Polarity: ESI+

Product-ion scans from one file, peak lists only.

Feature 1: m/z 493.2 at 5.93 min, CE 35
307.0: 75; 345.1: 31; 348.0: 19; 362.9: 20; 364.9: 100; 366.0: 22; 378.1: 17; 383.8: 21; 387.1: 17; 419.0: 58; 428.9: 26; 435.3: 19; 447.9: 18; 448.9: 38; 454.8: 16; 472.9: 34; 474.9: 31; 478.7: 26; 481.4: 21; 483.6: 20; 490.8: 22; 493.0: 29

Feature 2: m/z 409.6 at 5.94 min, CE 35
129.0: 3; 147.0: 9; 223.9: 4; 258.8: 3; 276.2: 6; 294.2: 100; 295.1: 4; 318.9: 5; 334.9: 5; 345.3: 3; 346.1: 6; 350.1: 3; 351.8: 17; 352.9: 5; 353.7: 3; 364.1: 3; 365.0: 5; 367.9: 4; 382.9: 4; 391.3: 11; 392.3: 17; 400.0: 9

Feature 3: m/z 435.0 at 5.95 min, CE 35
307.0: 100; 308.9: 2; 378.7: 3; 416.8: 2; 426.0: 3

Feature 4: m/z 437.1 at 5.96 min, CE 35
309.0: 21; 309.8: 2; 344.9: 100; 362.4: 2; 392.0: 3; 408.6: 5; 419.1: 4; 428.1: 2; 436.8: 3

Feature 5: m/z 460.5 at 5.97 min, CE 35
311.0: 44; 331.0: 32; 333.0: 43; 346.0: 63; 350.7: 37; 386.0: 30; 386.9: 78; 387.7: 29; 388.8: 47; 392.0: 33; 392.9: 100; 400.0: 36; 401.1: 38; 405.0: 37; 415.1: 60; 416.2: 57; 417.1: 34; 432.8: 48; 442.0: 70; 443.2: 78; 450.9: 46; 452.0: 29

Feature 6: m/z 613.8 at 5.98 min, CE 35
306.9: 21; 355.1: 18; 356.2: 34; 357.1: 43; 358.1: 36; 429.0: 7; 468.5: 11; 485.4: 38; 486.4: 100; 505.1: 12; 538.8: 6; 541.0: 10; 545.8: 9; 551.8: 15; 553.3: 8; 595.7: 28; 596.4: 32; 597.3: 11; 604.3: 34; 604.9: 34; 605.6: 15; 614.0: 7

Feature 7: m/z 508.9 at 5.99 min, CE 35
214.7: 22; 344.9: 70; 359.0: 29; 362.2: 21; 381.1: 72; 382.3: 25; 398.5: 39; 418.0: 17; 423.9: 18; 434.2: 20; 435.0: 25; 440.9: 26; 444.6: 60; 448.5: 21; 453.0: 24; 464.7: 40; 489.0: 19; 490.4: 31; 491.1: 59; 499.7: 100; 500.5: 56; 508.9: 40

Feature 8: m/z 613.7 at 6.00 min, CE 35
306.9: 42; 345.0: 13; 355.2: 28; 356.0: 50; 357.1: 84; 358.1: 70; 428.1: 14; 463.1: 16; 485.4: 73; 486.4: 100; 505.0: 11; 521.0: 13; 523.2: 12; 541.0: 17; 544.6: 17; 546.0: 16; 550.1: 17; 551.4: 52; 595.1: 23; 596.1: 90; 604.3: 55; 604.9: 43

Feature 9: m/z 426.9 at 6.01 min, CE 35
214.9: 100; 232.1: 10; 232.8: 30; 240.8: 64; 241.9: 22; 258.8: 16; 297.1: 29; 298.0: 15; 299.0: 60; 299.9: 19; 307.1: 13; 308.1: 12; 317.0: 10; 345.1: 88; 353.1: 9; 359.0: 25; 362.2: 11; 406.1: 9; 408.4: 25; 409.2: 16; 418.1: 13; 426.7: 11

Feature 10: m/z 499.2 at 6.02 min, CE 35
313.9: 5; 331.7: 4; 349.0: 6; 370.9: 15; 372.0: 7; 388.3: 5; 389.0: 6; 390.0: 6; 425.1: 9; 434.7: 3; 435.8: 13; 438.8: 7; 441.2: 4; 442.9: 5; 453.5: 4; 454.5: 3; 455.9: 4; 479.0: 5; 480.8: 15; 482.0: 7; 489.6: 100; 490.5: 37

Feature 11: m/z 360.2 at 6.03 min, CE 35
214.8: 48; 232.3: 21; 232.9: 26; 250.8: 19; 268.7: 17; 276.2: 14; 288.0: 29; 300.1: 26; 302.0: 16; 302.9: 15; 304.0: 39; 314.9: 19; 316.0: 100; 316.8: 37; 317.9: 25; 325.0: 20; 333.0: 30; 334.8: 19; 342.1: 35; 342.9: 22; 350.9: 39; 359.8: 55

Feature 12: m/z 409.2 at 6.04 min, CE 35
258.9: 21; 280.8: 14; 294.3: 100; 299.9: 14; 318.5: 20; 335.2: 16; 344.9: 19; 349.1: 14; 351.7: 98; 352.9: 20; 364.3: 15; 365.0: 17; 369.0: 18; 381.8: 16; 388.9: 15; 391.1: 37; 392.2: 33; 394.4: 27; 398.5: 15; 399.7: 74; 404.5: 14; 408.8: 29

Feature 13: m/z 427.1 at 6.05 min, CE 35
214.9: 94; 232.5: 23; 240.8: 11; 241.8: 21; 260.9: 10; 296.9: 26; 298.9: 95; 299.9: 24; 307.1: 14; 309.1: 16; 316.2: 10; 321.2: 10; 345.0: 100; 353.1: 11; 359.0: 23; 363.0: 12; 367.0: 10; 408.3: 13; 409.2: 31; 417.3: 15; 418.2: 13; 426.7: 14

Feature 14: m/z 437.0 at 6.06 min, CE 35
309.0: 20; 345.0: 100; 362.8: 4; 378.7: 2; 393.3: 2; 408.7: 3; 419.5: 3; 428.2: 2; 436.9: 3

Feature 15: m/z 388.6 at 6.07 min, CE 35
242.7: 18; 258.0: 36; 259.8: 29; 260.9: 34; 277.8: 38; 278.7: 18; 313.9: 18; 314.9: 46; 325.1: 32; 329.1: 100; 330.9: 19; 332.1: 25; 332.8: 28; 342.8: 17; 343.8: 33; 344.8: 20; 350.5: 16; 360.9: 34; 370.1: 33; 378.6: 16; 379.6: 30; 388.8: 56

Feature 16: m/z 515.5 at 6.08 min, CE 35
174.9: 25; 225.1: 7; 242.2: 31; 257.0: 47; 271.1: 18; 274.2: 10; 341.2: 16; 365.0: 6; 367.3: 7; 368.4: 8; 369.8: 9; 382.4: 5; 385.2: 6; 387.1: 14; 387.7: 51; 402.3: 4; 441.1: 5; 455.2: 6; 473.6: 6; 496.9: 9; 497.6: 31; 498.5: 100

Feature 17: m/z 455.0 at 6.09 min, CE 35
242.8: 17; 260.4: 5; 269.8: 100; 287.7: 20; 326.8: 6; 328.0: 2; 344.9: 4; 346.0: 3; 364.8: 2; 391.1: 2; 413.9: 3; 426.9: 3; 437.1: 6; 443.1: 4; 445.7: 6; 446.5: 4; 454.8: 5

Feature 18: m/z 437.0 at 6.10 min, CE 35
294.2: 3; 309.0: 22; 345.0: 100; 362.9: 4; 392.6: 2; 419.1: 4; 427.6: 3; 436.9: 2

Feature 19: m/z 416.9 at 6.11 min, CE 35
175.0: 100; 202.1: 13; 216.2: 16; 230.9: 11; 231.9: 11; 249.6: 8; 250.3: 6; 254.2: 25; 287.0: 6; 289.0: 8; 343.0: 6; 344.9: 11; 346.1: 8; 354.0: 8; 363.4: 9; 372.4: 7; 398.1: 18; 399.2: 34; 400.2: 7; 406.6: 8; 407.5: 8; 416.9: 14

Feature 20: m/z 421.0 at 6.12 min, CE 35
210.1: 17; 284.1: 13; 307.0: 74; 316.9: 22; 329.0: 20; 330.3: 20; 331.0: 100; 334.3: 13; 346.1: 19; 347.0: 27; 348.2: 27; 348.9: 17; 356.4: 13; 357.4: 11; 361.0: 18; 376.9: 19; 378.2: 12; 392.8: 43; 402.1: 14; 402.9: 33; 411.3: 28; 420.9: 31

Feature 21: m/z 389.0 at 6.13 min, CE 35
242.9: 13; 261.0: 21; 304.5: 14; 307.0: 13; 314.8: 60; 324.8: 10; 328.9: 100; 330.2: 10; 330.9: 10; 331.9: 10; 332.9: 33; 344.2: 12; 344.9: 14; 346.8: 10; 350.5: 15; 360.8: 38; 368.8: 12; 370.5: 73; 378.4: 16; 379.9: 32; 380.8: 16; 388.8: 50

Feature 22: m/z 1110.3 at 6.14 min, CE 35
369.4: 18; 669.9: 47; 686.6: 23; 705.2: 32; 722.0: 23; 723.4: 20; 782.2: 64; 907.5: 34; 957.5: 56; 964.8: 26; 972.2: 69; 972.9: 35; 982.9: 66; 989.3: 36; 998.5: 28; 1042.6: 69; 1046.6: 40; 1048.2: 50; 1091.6: 56; 1092.5: 100; 1093.3: 34; 1095.3: 25

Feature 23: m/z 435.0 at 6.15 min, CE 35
307.1: 100; 378.8: 3

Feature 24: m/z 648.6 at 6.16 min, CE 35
296.1: 3; 324.2: 7; 411.2: 10; 462.0: 3; 480.1: 5; 498.1: 3; 499.0: 3; 520.1: 6; 520.9: 8; 555.9: 12; 557.0: 3; 567.2: 4; 567.9: 25; 574.0: 6; 575.2: 4; 584.1: 9; 585.1: 3; 604.3: 3; 630.5: 100; 631.9: 4; 636.6: 30; 639.1: 18

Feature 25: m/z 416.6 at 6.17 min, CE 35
175.0: 100; 202.0: 18; 216.2: 16; 230.9: 21; 232.0: 7; 243.0: 8; 248.4: 10; 250.1: 9; 254.3: 23; 289.1: 11; 342.0: 10; 342.9: 7; 346.0: 10; 354.0: 8; 358.3: 8; 363.3: 9; 372.1: 7; 387.5: 8; 398.3: 32; 399.3: 35; 407.1: 7; 416.8: 7

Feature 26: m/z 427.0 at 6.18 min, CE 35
214.9: 85; 232.6: 25; 241.0: 11; 241.9: 18; 261.1: 9; 296.9: 19; 298.8: 54; 299.9: 17; 307.0: 13; 309.1: 10; 316.7: 12; 345.0: 100; 353.0: 10; 359.0: 18; 367.2: 9; 382.4: 9; 408.4: 13; 409.1: 24; 417.0: 8; 418.1: 17; 424.7: 11; 426.9: 14

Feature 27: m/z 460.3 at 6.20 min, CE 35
275.8: 25; 293.0: 39; 311.0: 27; 332.9: 73; 346.1: 100; 350.8: 25; 385.9: 32; 387.0: 26; 388.9: 25; 392.0: 29; 393.1: 62; 396.8: 24; 401.0: 27; 404.0: 24; 404.9: 29; 415.1: 29; 415.9: 50; 431.9: 26; 432.9: 45; 442.0: 54; 443.1: 47; 450.9: 29

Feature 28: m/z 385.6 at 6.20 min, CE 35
256.9: 100; 257.8: 43; 271.0: 17; 272.0: 16; 274.8: 35; 275.8: 20; 310.9: 32; 313.0: 23; 320.9: 21; 321.9: 17; 326.0: 19; 327.2: 20; 328.9: 30; 340.0: 23; 342.0: 23; 342.8: 23; 345.0: 14; 359.8: 16; 366.9: 37; 368.1: 29; 376.0: 18; 376.9: 13

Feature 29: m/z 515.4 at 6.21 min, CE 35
158.1: 6; 175.1: 40; 225.1: 10; 242.1: 27; 257.1: 40; 271.2: 13; 274.2: 12; 278.3: 6; 306.2: 9; 341.1: 22; 367.4: 8; 369.8: 14; 385.2: 7; 387.6: 82; 389.0: 9; 402.4: 9; 405.2: 7; 496.8: 15; 497.6: 31; 498.4: 100; 499.3: 7; 506.5: 7

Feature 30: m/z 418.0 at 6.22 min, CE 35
175.0: 59; 176.1: 44; 232.9: 24; 290.0: 27; 290.9: 54; 329.0: 22; 343.0: 54; 345.9: 21; 346.9: 23; 353.7: 22; 356.5: 23; 358.2: 26; 373.3: 31; 375.0: 23; 389.6: 34; 390.9: 18; 399.2: 28; 400.1: 100; 406.2: 61; 407.9: 26; 409.0: 44; 417.8: 32

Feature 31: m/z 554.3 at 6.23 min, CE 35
227.1: 5; 340.3: 6; 355.4: 8; 404.4: 12; 405.1: 6; 413.4: 44; 426.9: 8; 439.9: 5; 444.9: 4; 449.0: 9; 471.4: 14; 476.0: 4; 479.9: 4; 489.9: 10; 490.9: 7; 496.6: 5; 498.7: 6; 509.3: 4; 536.0: 16; 537.1: 9; 545.0: 100; 545.8: 25

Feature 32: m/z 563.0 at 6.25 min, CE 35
435.0: 9; 435.9: 7; 449.0: 4; 453.3: 3; 471.2: 4; 480.6: 4; 489.0: 2; 489.8: 4; 498.5: 4; 499.5: 2; 501.8: 8; 503.1: 2; 544.7: 18; 545.5: 10; 546.2: 3; 553.4: 42; 554.1: 100; 555.1: 14

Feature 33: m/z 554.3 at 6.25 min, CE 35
227.1: 6; 325.2: 4; 340.4: 8; 355.2: 4; 404.3: 5; 405.1: 2; 413.3: 20; 414.3: 8; 426.0: 6; 427.1: 4; 440.0: 5; 449.1: 3; 471.4: 9; 489.9: 11; 491.0: 4; 495.1: 2; 511.2: 2; 533.7: 2; 536.1: 11; 537.1: 4; 545.0: 100; 545.9: 9

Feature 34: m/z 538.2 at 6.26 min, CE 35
352.0: 16; 352.8: 17; 381.3: 11; 410.0: 38; 411.0: 19; 427.9: 12; 428.8: 13; 466.1: 11; 474.0: 14; 474.9: 13; 477.3: 17; 478.5: 19; 482.8: 9; 492.9: 15; 494.0: 18; 510.9: 12; 519.3: 100; 520.3: 33; 521.2: 14; 526.0: 10; 528.5: 66; 529.3: 19

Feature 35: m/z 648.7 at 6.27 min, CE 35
296.0: 3; 324.1: 8; 411.3: 10; 480.2: 5; 498.1: 5; 499.1: 3; 520.9: 6; 522.0: 3; 555.8: 10; 556.9: 5; 562.1: 3; 567.7: 21; 573.8: 4; 575.3: 3; 584.1: 13; 628.0: 3; 630.5: 100; 631.6: 6; 633.3: 3; 636.5: 35; 639.1: 8; 640.2: 3

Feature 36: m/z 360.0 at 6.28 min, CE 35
175.0: 13; 232.9: 22; 284.9: 14; 287.8: 15; 301.5: 23; 303.2: 22; 303.9: 29; 305.0: 16; 314.9: 15; 316.0: 100; 316.9: 32; 319.0: 19; 332.1: 14; 332.9: 22; 333.7: 21; 334.6: 13; 341.3: 16; 342.1: 54; 343.1: 24; 350.7: 38; 351.6: 17; 360.0: 97

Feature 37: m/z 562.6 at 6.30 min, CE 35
413.0: 3; 434.2: 2; 435.0: 13; 471.3: 4; 472.3: 2; 487.6: 4; 489.1: 4; 490.3: 5; 498.8: 5; 502.3: 3; 518.1: 3; 544.7: 18; 545.5: 15; 553.3: 28; 554.2: 100; 562.8: 3

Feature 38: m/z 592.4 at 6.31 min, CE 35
216.1: 6; 234.2: 13; 315.1: 6; 321.3: 23; 341.1: 10; 354.2: 5; 355.3: 21; 372.2: 7; 373.3: 9; 383.2: 6; 390.3: 13; 393.2: 5; 408.2: 63; 410.1: 15; 411.3: 6; 428.2: 22; 446.3: 16; 464.3: 6; 520.3: 5; 521.4: 11; 574.4: 100; 583.2: 18

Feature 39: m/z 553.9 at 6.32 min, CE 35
226.9: 10; 340.2: 9; 395.9: 5; 404.1: 6; 412.9: 7; 413.5: 57; 426.1: 18; 427.0: 10; 440.1: 7; 461.8: 8; 465.3: 6; 471.5: 11; 480.5: 8; 490.0: 20; 491.2: 8; 493.4: 9; 494.2: 7; 535.8: 30; 536.7: 12; 544.9: 100; 545.6: 49; 553.7: 6

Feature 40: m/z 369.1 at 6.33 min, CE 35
183.5: 14; 202.8: 20; 240.7: 18; 242.0: 28; 242.9: 60; 260.6: 36; 295.2: 34; 298.1: 19; 299.0: 16; 300.7: 16; 306.8: 25; 309.2: 40; 310.5: 22; 311.8: 35; 312.9: 60; 324.8: 39; 340.9: 24; 351.1: 33; 351.9: 100; 359.8: 43; 360.7: 27; 368.8: 52

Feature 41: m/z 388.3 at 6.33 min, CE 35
242.8: 29; 244.0: 33; 257.9: 42; 260.0: 37; 260.9: 34; 277.5: 25; 278.8: 28; 313.8: 30; 315.0: 61; 325.1: 25; 329.0: 100; 331.7: 26; 332.9: 77; 342.8: 29; 343.8: 41; 344.9: 24; 345.8: 23; 359.9: 58; 360.9: 41; 370.0: 70; 371.0: 46; 378.9: 34

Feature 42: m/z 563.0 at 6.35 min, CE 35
435.0: 6; 435.9: 7; 489.8: 2; 498.5: 3; 501.8: 5; 544.8: 17; 545.9: 6; 553.8: 100; 554.7: 20

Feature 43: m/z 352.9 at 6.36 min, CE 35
201.9: 16; 215.9: 16; 219.0: 17; 224.9: 92; 225.9: 35; 227.0: 42; 242.9: 30; 243.9: 22; 282.1: 25; 289.0: 100; 296.9: 86; 308.3: 15; 309.0: 49; 315.0: 44; 333.2: 15; 334.5: 22; 335.2: 24; 338.0: 18; 343.0: 33; 344.0: 18; 347.1: 35; 352.9: 21

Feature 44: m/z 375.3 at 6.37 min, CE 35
223.9: 24; 238.0: 6; 239.9: 9; 241.7: 12; 247.0: 5; 249.0: 17; 270.0: 17; 283.1: 8; 301.1: 6; 307.1: 100; 311.0: 71; 317.0: 5; 328.8: 18; 329.9: 11; 331.1: 10; 346.8: 13; 347.8: 5; 357.0: 6; 358.0: 5; 365.9: 5; 368.7: 5; 375.1: 7

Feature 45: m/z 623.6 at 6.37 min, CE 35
175.0: 3; 235.2: 6; 257.3: 4; 263.1: 11; 274.2: 6; 307.1: 12; 321.3: 3; 326.2: 6; 332.1: 12; 343.4: 4; 344.2: 26; 350.3: 6; 361.4: 5; 403.2: 7; 420.3: 3; 431.2: 13; 435.0: 18; 495.0: 26; 605.5: 55; 606.5: 100; 607.4: 4; 614.1: 8

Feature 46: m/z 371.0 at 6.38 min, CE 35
241.0: 14; 243.1: 100; 243.9: 8; 260.2: 10; 260.9: 22; 268.8: 8; 283.9: 9; 297.0: 20; 299.1: 8; 303.2: 8; 308.0: 8; 311.1: 32; 315.1: 12; 327.0: 10; 330.0: 8; 342.6: 14; 353.1: 18; 354.1: 15; 361.0: 8; 362.0: 10; 369.1: 9; 371.0: 9

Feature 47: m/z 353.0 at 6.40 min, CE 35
216.0: 15; 224.8: 88; 225.8: 34; 226.8: 41; 229.0: 14; 231.1: 12; 242.8: 34; 243.8: 22; 244.8: 39; 262.8: 12; 276.6: 21; 282.1: 21; 289.0: 73; 293.0: 13; 296.9: 100; 308.7: 37; 309.5: 14; 311.7: 12; 315.0: 82; 334.8: 21; 344.4: 14; 347.4: 15

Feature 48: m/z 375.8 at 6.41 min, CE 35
224.1: 26; 238.1: 5; 240.1: 10; 241.9: 10; 249.1: 14; 256.0: 6; 270.0: 15; 282.8: 14; 300.9: 9; 307.0: 100; 307.9: 10; 311.0: 98; 312.0: 17; 315.2: 6; 316.1: 5; 319.9: 5; 328.8: 11; 332.1: 5; 346.7: 14; 357.1: 8; 363.4: 6; 366.8: 9

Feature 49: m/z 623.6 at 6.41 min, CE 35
235.2: 6; 257.2: 3; 263.1: 9; 274.2: 6; 307.1: 13; 321.2: 4; 326.3: 6; 332.2: 11; 343.5: 5; 344.3: 24; 350.2: 7; 361.3: 5; 403.2: 10; 421.3: 3; 431.2: 16; 435.0: 20; 495.1: 27; 561.6: 3; 563.5: 3; 605.4: 50; 606.5: 100; 614.2: 7

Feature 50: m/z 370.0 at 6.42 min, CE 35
128.9: 10; 183.0: 6; 202.9: 8; 241.0: 7; 242.2: 8; 243.0: 29; 260.4: 17; 295.1: 11; 300.3: 17; 307.0: 100; 311.9: 11; 313.0: 13; 313.9: 13; 314.7: 10; 325.9: 6; 329.2: 8; 341.5: 9; 342.6: 8; 351.9: 64; 360.7: 15; 363.4: 99; 369.8: 9

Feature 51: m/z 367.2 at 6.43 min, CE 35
201.0: 11; 218.8: 11; 239.9: 25; 240.9: 74; 256.9: 12; 257.9: 17; 258.9: 25; 281.0: 10; 293.3: 16; 302.7: 16; 307.1: 100; 309.1: 13; 310.9: 42; 323.0: 15; 324.0: 11; 325.8: 14; 329.0: 21; 339.0: 10; 349.1: 13; 349.9: 11; 358.1: 12; 360.9: 15

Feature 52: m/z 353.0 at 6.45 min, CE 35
202.0: 28; 224.7: 92; 225.8: 49; 227.0: 49; 229.1: 25; 229.9: 21; 242.7: 41; 244.7: 55; 263.0: 21; 289.0: 100; 296.3: 22; 296.9: 99; 309.1: 64; 314.9: 87; 333.2: 22; 335.1: 30; 337.8: 23; 341.3: 18; 342.8: 19; 343.7: 18; 347.3: 23; 352.8: 21

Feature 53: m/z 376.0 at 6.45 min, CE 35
223.9: 27; 249.0: 20; 250.0: 20; 300.9: 30; 303.6: 27; 307.2: 35; 308.0: 75; 311.8: 100; 316.0: 32; 317.2: 25; 318.0: 31; 320.0: 23; 331.0: 37; 331.9: 52; 333.5: 34; 348.9: 62; 357.1: 20; 358.1: 36; 363.3: 22; 366.1: 45; 367.0: 80; 369.4: 38

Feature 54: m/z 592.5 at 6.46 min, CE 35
234.1: 14; 272.2: 5; 315.1: 6; 321.3: 22; 337.2: 5; 341.2: 8; 355.2: 21; 372.2: 6; 373.3: 7; 390.2: 12; 392.1: 6; 393.3: 5; 408.3: 57; 410.1: 14; 411.3: 5; 418.2: 5; 428.2: 22; 446.2: 13; 464.3: 5; 521.4: 10; 574.4: 100; 583.1: 17

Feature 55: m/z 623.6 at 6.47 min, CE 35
235.2: 5; 257.2: 4; 263.1: 10; 274.2: 5; 307.0: 11; 326.3: 8; 332.3: 13; 343.3: 6; 344.2: 28; 350.1: 7; 361.2: 5; 403.1: 8; 420.4: 3; 431.2: 15; 435.0: 19; 449.2: 4; 495.0: 27; 553.3: 3; 563.5: 4; 605.5: 56; 606.4: 100; 614.3: 7

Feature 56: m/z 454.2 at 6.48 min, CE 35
243.1: 5; 269.8: 100; 287.6: 17; 325.9: 2; 345.0: 5; 391.0: 3; 444.9: 2

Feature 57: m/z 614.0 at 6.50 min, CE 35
287.1: 7; 355.1: 12; 356.1: 31; 357.1: 31; 358.1: 30; 418.0: 6; 429.0: 10; 437.8: 9; 468.4: 6; 485.7: 53; 486.4: 100; 521.6: 7; 545.2: 10; 546.1: 14; 550.4: 7; 551.8: 45; 570.0: 10; 595.4: 10; 596.2: 41; 597.2: 7; 604.6: 54; 605.5: 10

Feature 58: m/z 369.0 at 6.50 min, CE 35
241.0: 19; 242.0: 26; 242.9: 33; 258.8: 21; 285.8: 21; 295.1: 33; 303.0: 22; 307.0: 20; 308.0: 22; 309.1: 23; 311.0: 43; 312.1: 25; 312.8: 25; 325.1: 22; 326.6: 18; 340.8: 26; 350.5: 22; 351.1: 41; 351.9: 70; 359.0: 24; 360.2: 31; 368.8: 100

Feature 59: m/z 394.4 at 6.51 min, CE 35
243.9: 48; 277.2: 32; 303.9: 80; 309.0: 66; 319.9: 56; 321.0: 60; 321.8: 71; 329.7: 37; 331.0: 69; 334.3: 56; 337.8: 53; 339.0: 41; 339.7: 42; 349.0: 63; 349.9: 53; 350.8: 82; 352.0: 47; 352.8: 55; 376.1: 90; 377.0: 79; 384.8: 79; 394.7: 100

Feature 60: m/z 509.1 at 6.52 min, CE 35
214.9: 15; 297.0: 11; 345.0: 56; 359.0: 18; 359.8: 8; 368.2: 10; 380.9: 59; 381.9: 14; 398.6: 18; 400.0: 10; 418.8: 9; 434.3: 11; 434.9: 18; 441.0: 12; 445.1: 29; 464.7: 9; 466.0: 10; 488.9: 13; 490.9: 53; 499.3: 11; 500.1: 100; 508.9: 14

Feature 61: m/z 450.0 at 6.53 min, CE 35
315.8: 28; 321.9: 46; 323.0: 100; 376.0: 40; 377.8: 36; 379.5: 23; 385.4: 24; 386.1: 30; 390.2: 27; 391.5: 23; 392.9: 28; 405.8: 25; 406.6: 30; 421.8: 36; 432.0: 48; 432.9: 49; 434.7: 22; 435.7: 34; 440.0: 35; 440.8: 74; 441.7: 24; 449.7: 61

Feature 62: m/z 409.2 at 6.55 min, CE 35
280.8: 11; 282.0: 13; 294.0: 100; 299.8: 10; 318.8: 28; 336.4: 13; 337.1: 12; 345.0: 22; 346.1: 19; 350.2: 15; 351.8: 91; 364.1: 14; 365.1: 22; 366.1: 13; 367.9: 15; 369.8: 11; 370.8: 16; 390.5: 23; 391.2: 23; 392.2: 23; 399.8: 49; 403.0: 11

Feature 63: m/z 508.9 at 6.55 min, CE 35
214.9: 34; 296.5: 19; 345.1: 54; 359.0: 17; 381.0: 57; 398.1: 11; 417.2: 13; 418.1: 16; 419.3: 11; 433.8: 12; 435.0: 17; 445.0: 18; 446.2: 10; 448.2: 10; 463.9: 12; 489.1: 14; 490.4: 31; 491.2: 32; 498.7: 11; 499.7: 100; 500.6: 16; 508.8: 21
